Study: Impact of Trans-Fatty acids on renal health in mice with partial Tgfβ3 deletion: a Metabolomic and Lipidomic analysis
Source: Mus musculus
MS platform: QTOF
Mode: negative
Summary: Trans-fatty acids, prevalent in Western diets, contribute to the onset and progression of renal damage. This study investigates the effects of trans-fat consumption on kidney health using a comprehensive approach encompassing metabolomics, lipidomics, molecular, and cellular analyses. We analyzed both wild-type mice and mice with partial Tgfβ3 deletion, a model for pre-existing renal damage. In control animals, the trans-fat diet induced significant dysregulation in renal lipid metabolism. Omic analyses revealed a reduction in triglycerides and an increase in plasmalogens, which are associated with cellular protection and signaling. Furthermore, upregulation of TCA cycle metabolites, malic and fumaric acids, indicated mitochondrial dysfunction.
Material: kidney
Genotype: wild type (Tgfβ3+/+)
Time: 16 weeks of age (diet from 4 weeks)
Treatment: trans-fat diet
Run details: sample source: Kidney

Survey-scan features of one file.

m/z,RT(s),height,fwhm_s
209.927,1373,1.1e3,18
1112.919,1373,9.2e2,66
322.888,1373,9.2e2,13
325.907,1373,8.5e2,6
720.969,1373,8.5e2,8
902.950,1373,8.3e2,10
854.967,1374,1.7e3,475
258.981,1374,1.7e3,136
454.975,1374,9.5e2,33
95.952,1374,8.8e2,22
328.983,1375,2.8e3,339
268.983,1375,1.7e3,678
422.971,1375,1.6e3,161
495.972,1375,1.3e3,124
439.890,1375,1.0e3,31
290.936,1375,8.7e2,29
291.884,1375,8.3e2,10
622.959,1376,1.9e3,267
522.966,1376,1.7e3,177
604.980,1376,9.4e2,106
696.968,1377,1.8e3,154
208.984,1377,1.7e3,196
187.942,1377,1.3e3,190
526.975,1377,1.1e3,66
204.982,1378,2.4e3,565
162.839,1378,9.0e2,8
233.027,1378,8.6e2,13
130.944,1379,2.5e3,392
160.976,1379,2.2e3,56
722.952,1379,2.1e3,237
172.991,1379,2.1e3,95
93.035,1379,1.4e3,98
806.966,1379,1.4e3,111
180.914,1379,1.2e3,12
450.978,1379,1.1e3,161
556.969,1379,1.0e3,15
178.977,1379,9.9e2,13
368.978,1379,8.5e2,38
297.901,1379,8.4e2,16
378.981,1380,2.5e3,265
